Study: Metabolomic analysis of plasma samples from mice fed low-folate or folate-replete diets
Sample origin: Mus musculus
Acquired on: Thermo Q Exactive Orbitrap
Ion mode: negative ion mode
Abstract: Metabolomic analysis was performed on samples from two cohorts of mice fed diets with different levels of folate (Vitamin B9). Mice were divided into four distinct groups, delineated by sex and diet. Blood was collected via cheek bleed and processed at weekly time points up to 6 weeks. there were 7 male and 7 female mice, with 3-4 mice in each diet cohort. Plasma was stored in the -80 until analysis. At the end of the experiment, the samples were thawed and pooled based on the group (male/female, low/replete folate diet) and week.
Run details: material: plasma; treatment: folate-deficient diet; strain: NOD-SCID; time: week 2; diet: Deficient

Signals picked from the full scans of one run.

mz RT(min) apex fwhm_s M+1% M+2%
381.204 7.81 6.5e4 76 - -
225.056 7.81 4.3e4 38 - -
215.093 7.83 1.7e5 34 - -
289.105 7.83 1.2e5 26 - -
790.470 7.83 7.5e4 8 - -
213.077 7.85 6.6e4 64 - -
88.041 7.87 6.2e4 20 - -
304.081 7.89 5.2e4 9 - -
351.200 7.89 4.5e4 11 - -
324.073 7.91 1.6e5 19 17 -
341.173 7.91 1.5e5 11 17 -
246.099 7.91 1.3e5 12 - -
216.088 7.91 1.1e5 12 - -
363.155 7.91 4.9e4 8 - -
159.078 7.91 4.4e4 14 - -
326.063 7.91 4.1e4 8 - -
141.017 7.92 5.9e4 12 - -
101.025 7.94 4.7e5 12 - -
219.052 7.94 3.6e5 13 8 -
222.099 7.94 2.4e5 12 - -
160.098 7.94 5.1e4 12 - -
158.119 7.94 4.6e4 12 - -
99.045 7.94 4.3e4 137 - -
262.130 7.94 3.6e4 6 - -
216.100 7.96 7.0e4 17 - -
327.161 7.96 5.0e4 10 - -
358.163 7.96 4.1e4 10 - -
290.068 7.98 5.3e4 11 - -
245.044 7.98 4.0e4 19 - -
283.069 8.00 7.1e4 17 - -
259.076 8.00 4.1e4 12 - -
224.003 8.00 3.9e4 13 - -
278.071 8.02 1.2e5 12 - -
299.069 8.02 5.5e4 11 - -
96.985 8.02 4.3e4 154 - -
225.089 8.04 8.8e4 17 - -
224.057 8.04 4.6e4 11 - -
416.081 8.04 4.4e4 17 - -
438.986 8.04 3.8e4 14 - -
242.115 8.06 3.8e5 18 10 -
343.116 8.06 1.6e5 11 17 -
280.904 8.06 5.2e4 37 - -
132.067 8.06 4.0e4 20 - -
361.008 8.08 2.2e5 15 14 -
306.102 8.08 5.4e4 12 - -
202.084 8.08 5.4e4 11 - -
313.069 8.10 2.3e5 12 13 -
177.077 8.10 9.7e4 12 - -
230.104 8.10 4.2e4 12 - -
206.031 8.10 3.5e4 32 - -
301.105 8.12 3.1e5 11 13 -
251.078 8.12 8.1e4 10 - -
162.961 8.12 7.4e4 26 - -
383.115 8.12 6.2e4 12 - -
367.106 8.12 6.0e4 11 - -
204.914 8.12 4.4e4 23 - -
239.104 8.14 9.3e4 11 - -
114.020 8.14 7.2e4 18 - -
146.083 8.14 7.2e4 14 - -
201.125 8.14 5.2e4 10 - -
140.978 8.14 3.8e4 33 - -
132.031 8.16 3.9e5 14 - -
137.987 8.16 6.3e4 13 - -
358.881 8.16 5.9e4 21 - -
134.973 8.16 5.2e4 27 - -
220.937 8.16 4.8e4 36 - -
320.897 8.16 4.3e4 24 - -
276.055 8.18 1.4e5 11 15 -
342.121 8.18 1.2e5 12 - -
206.047 8.18 1.0e5 31 - -
194.940 8.18 8.0e4 21 - -
195.075 8.18 7.0e4 10 - -
122.968 8.18 6.3e4 25 - -
203.093 8.18 5.0e4 18 - -
228.932 8.18 4.8e4 19 - -
102.056 8.20 1.6e5 15 - -
188.940 8.20 5.1e4 25 - -
175.062 8.22 2.0e5 12 11 -
308.996 8.22 5.8e4 9 - -
396.168 8.22 3.6e4 67 - -
338.005 8.24 1.9e5 8 - -
204.031 8.24 8.5e4 21 - -
327.058 8.24 7.3e4 12 - -
186.021 8.24 6.9e4 8 - -
386.974 8.24 4.0e4 11 - -
166.035 8.24 3.9e4 8 - -
287.053 8.26 4.4e5 12 13 -
111.020 8.26 2.0e5 13 - -
260.114 8.26 5.4e4 12 - -
242.068 8.26 5.2e4 8 - -
171.078 8.26 4.2e4 12 - -
140.072 8.28 1.2e5 139 - -
94.982 8.28 7.4e4 5 - -
264.920 8.28 4.6e4 7 - -
255.954 8.28 4.2e4 5 - -
319.141 8.28 3.7e4 11 - -
167.013 8.30 1.9e5 11 - -
359.099 8.30 9.5e4 12 - -
341.148 8.30 4.5e4 11 - -
868.577 8.30 3.9e4 20 - -
338.052 8.32 1.9e5 15 17 -
167.011 8.32 1.3e5 9 - -
807.474 8.32 1.1e5 19 - -
305.082 8.32 8.9e4 12 - -
413.144 8.32 7.3e4 9 - -
214.073 8.32 6.7e4 9 - -
287.125 8.32 6.6e4 13 - -
329.125 8.32 6.3e4 53 - -
987.137 8.32 6.2e4 14 - -
167.080 8.32 5.7e4 12 - -
869.517 8.32 5.5e4 8 - -
506.081 8.32 5.2e4 8 - -
90.971 8.32 5.1e4 98 - -
514.191 8.32 4.7e4 7 - -
267.097 8.32 4.7e4 12 - -
167.019 8.34 3.4e5 15 - -
167.015 8.34 2.4e5 12 - -
182.032 8.34 2.4e5 9 - -
167.029 8.34 1.9e5 5 - -
173.082 8.34 1.4e5 9 - -
152.996 8.34 1.2e5 9 - -
359.049 8.34 8.2e4 12 - -
133.015 8.34 6.4e4 20 - -
249.783 8.34 6.3e4 6 - -
159.030 8.34 6.1e4 21 - -
160.062 8.34 4.1e4 25 - -
195.051 8.36 3.1e5 12 - -
124.015 8.36 1.8e5 11 - -
888.123 8.36 1.6e5 16 - -
171.848 8.36 1.3e5 8 - -
378.110 8.36 8.4e4 11 - -
183.016 8.36 6.8e4 7 - -
739.766 8.36 6.6e4 22 104 -
204.977 8.36 6.3e4 9 - -
379.014 8.36 6.0e4 6 - -
233.104 8.36 4.1e4 17 - -
95.025 8.36 4.0e4 20 - -
139.026 8.36 3.9e4 8 - -
169.850 8.38 4.4e5 8 - -
167.852 8.38 3.0e5 8 - -
211.002 8.38 1.9e5 8 - -
807.018 8.38 1.8e5 13 - -
807.202 8.38 1.6e5 6 - -
887.722 8.38 1.1e5 11 110 -
807.566 8.38 9.3e4 21 - -
369.030 8.38 7.5e4 7 - -
229.072 8.38 6.9e4 42 - -
205.072 8.38 4.4e4 16 - -
444.961 8.38 4.0e4 6 - -
347.085 8.38 3.5e4 7 - -
347.048 8.40 2.5e5 7 - -
224.763 8.40 2.5e5 8 - -
413.073 8.40 2.4e5 8 - -
163.025 8.40 2.2e5 11 - -
887.922 8.40 1.4e5 20 - -
332.126 8.40 1.2e5 11 - -
103.004 8.40 1.0e5 11 - -
226.761 8.40 7.3e4 7 - -
888.424 8.40 7.1e4 18 - -
331.054 8.40 7.0e4 9 - -
165.006 8.40 6.4e4 9 - -
267.748 8.40 6.4e4 8 - -
346.081 8.40 6.1e4 8 - -
269.746 8.40 5.7e4 6 - -
333.070 8.40 5.6e4 6 - -
363.023 8.40 5.5e4 19 - -
379.031 8.40 5.3e4 6 - -
739.599 8.40 5.2e4 13 - -
869.417 8.40 4.5e4 12 - -
96.009 8.40 3.5e4 91 - -
303.059 8.42 4.6e5 8 11 -
222.765 8.42 3.4e5 8 - -
334.993 8.42 2.4e5 13 - -
807.292 8.42 2.2e5 6 - -
220.767 8.42 1.6e5 7 - -
368.126 8.42 1.5e5 8 - -
807.383 8.42 1.4e5 9 - -
179.019 8.42 1.2e5 11 - -
888.323 8.42 1.1e5 15 - -
888.623 8.42 6.8e4 14 - -
191.057 8.42 6.1e4 15 - -
306.707 8.42 5.9e4 12 - -
268.930 8.42 5.2e4 8 - -
308.996 8.42 4.5e4 6 - -
307.708 8.42 3.7e4 9 - -
299.013 8.42 3.5e4 5 - -
325.096 8.44 4.8e5 8 9 -
181.072 8.44 4.6e5 12 9 -
180.813 8.44 4.3e5 11 - -
125.900 8.44 3.9e5 7 - -
97.004 8.44 1.8e5 12 - -
337.064 8.44 1.7e5 7 - -
325.041 8.44 1.5e5 7 - -
142.918 8.44 1.5e5 12 - -
127.898 8.44 1.3e5 102 - -
324.099 8.44 1.3e5 7 - -
315.985 8.44 1.0e5 15 - -
869.617 8.44 8.3e4 13 - -
308.707 8.44 6.7e4 12 - -
352.657 8.44 5.7e4 9 - -
